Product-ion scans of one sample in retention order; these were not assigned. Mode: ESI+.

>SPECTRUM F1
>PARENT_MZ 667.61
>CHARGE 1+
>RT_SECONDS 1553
 Peak m/z    height
-------------------
  649.223       999
  577.237       777
  622.318       539
  625.206       539
  389.453       502
  649.792       469
  650.410       443
  639.338       397
  451.236       365
  658.285       363
  632.015       353
  582.244       276
  599.339       261
  561.274       259
  553.368       254
  355.365       251
  626.372       250
  260.201       232
//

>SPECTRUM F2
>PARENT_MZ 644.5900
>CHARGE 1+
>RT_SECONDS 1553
 Peak m/z    height
-------------------
  626.226       999
  626.827       852
  601.278       290
  488.287       284
  577.954       234
  600.238       233
  598.267       209
  627.359       206
  298.945       202
  339.762       191
  608.426       180
  458.924       179
  599.089       175
  532.239       172
  506.007       171
  479.174       162
  358.102       154
  501.431       145
//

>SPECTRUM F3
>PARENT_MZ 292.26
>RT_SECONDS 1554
 Peak m/z    height
-------------------
  219.158       999
  274.024       221
  275.275        59
  248.081        54
  264.075        43
  233.056        43
  246.078        29
  249.140        28
  234.105        25
  261.200        23
  265.147        21
//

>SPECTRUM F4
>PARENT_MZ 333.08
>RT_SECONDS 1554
 Peak m/z    height
-------------------
  315.174       999
  314.169       417
  273.165       247
  287.011       244
  289.172       242
  288.268       177
  291.107       171
  316.104       165
  272.169       157
  297.015       125
  304.237       118
  274.130       111
  275.195       103
  269.264        99
  271.072        93
  242.259        89
  251.256        85
  290.104        83
//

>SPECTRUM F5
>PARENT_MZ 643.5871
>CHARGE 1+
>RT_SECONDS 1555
 Peak m/z    height
-------------------
  625.160       999
  626.203       433
  585.303       302
  543.113       278
  583.412       246
  607.837       240
  605.483       231
  457.178       200
  480.308       194
  426.426       179
  474.903       178
  489.125       177
  358.335       169
  365.343       166
  516.075       163
  515.333       160
  518.682       157
  576.082       155
//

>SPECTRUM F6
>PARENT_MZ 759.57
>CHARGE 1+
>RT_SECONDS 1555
 Peak m/z    height
-------------------
  741.588       999
  740.911       370
  723.072       353
  749.769       336
  258.062       309
  701.607       283
  610.417       254
  690.870       235
  631.007       234
  522.215       228
  641.256       222
  628.249       199
  677.418       176
  506.196       171
  663.140       167
  561.393       163
  409.052       161
  488.332       143
//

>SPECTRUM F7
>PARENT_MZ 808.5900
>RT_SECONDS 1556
 Peak m/z    height
-------------------
  383.155       999
  790.667       850
  350.879       598
  430.101       549
  575.256       493
  572.187       472
  554.673       468
  474.168       423
  726.538       419
  772.242       396
  354.158       389
  363.242       366
  533.521       365
  537.057       341
  522.308       329
  454.224       324
  596.078       323
  451.220       309
//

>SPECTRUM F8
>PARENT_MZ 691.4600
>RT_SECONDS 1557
 Peak m/z    height
-------------------
  691.466       999
  673.143       108
  463.369        99
  655.193        50
  634.748        43
  645.053        38
  391.115        38
  617.330        33
  603.279        28
  529.202        23
  630.316        23
  422.116        22
  618.504        22
  578.933        21
  583.130        19
  558.484        19
  369.409        18
  442.177        18
//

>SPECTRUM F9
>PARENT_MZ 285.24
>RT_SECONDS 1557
 Peak m/z    height
-------------------
  253.067       999
  267.035       423
  268.121       136
  243.149       123
  235.228       114
  271.108        93
  217.063        83
  257.182        81
  226.232        68
  249.119        62
  240.172        62
  224.993        58
  229.207        50
  240.985        47
  227.104        42
  239.130        39
  242.079        37
  214.140        35
//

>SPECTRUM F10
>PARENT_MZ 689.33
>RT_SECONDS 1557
 Peak m/z    height
-------------------
  671.327       999
  649.036       743
  670.356       644
  672.122       561
  494.476       502
  620.889       483
  407.400       471
  365.350       362
  481.391       360
  645.292       332
  653.199       324
  385.328       277
  523.772       277
  579.432       273
  529.669       269
  569.067       268
  661.320       265
  311.231       263
//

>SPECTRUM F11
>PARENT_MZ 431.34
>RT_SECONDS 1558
 Peak m/z    height
-------------------
  413.279       999
  414.215       125
  387.113        77
  371.219        68
  388.280        60
  390.275        42
  385.279        39
  372.923        38
  369.216        34
  357.244        32
  367.244        31
  277.222        25
  375.319        25
  259.093        25
  317.237        25
  410.070        24
  362.771        20
  389.211        20
//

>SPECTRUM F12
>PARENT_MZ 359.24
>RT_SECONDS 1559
 Peak m/z    height
-------------------
  341.077       999
  342.276       321
  331.086       255
  340.128       226
  314.249       210
  315.156       205
  313.122       202
  332.104       163
  300.146       160
  316.014       155
  317.242       148
  291.048       124
  286.077       108
  185.129        97
  285.092        93
  301.139        93
  327.062        86
  303.131        84
//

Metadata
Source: Spheciospongia vesparium
Mass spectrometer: 7T LTQ FT Ultra, Thermo Fisher Scientific
Study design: Dissolved organic matter in reef seawater was profiled to test how sponge metabolism changes its composition. Seawater entering (inhalant) and exiting (exhalent) two Caribbean sponge species was compared with off reef seawater.
Material: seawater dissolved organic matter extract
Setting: near-shore hard bottom reef
Method: reverse phase LC, positive ESI, FT-ICR
Treatment: exhalent seawater
Project: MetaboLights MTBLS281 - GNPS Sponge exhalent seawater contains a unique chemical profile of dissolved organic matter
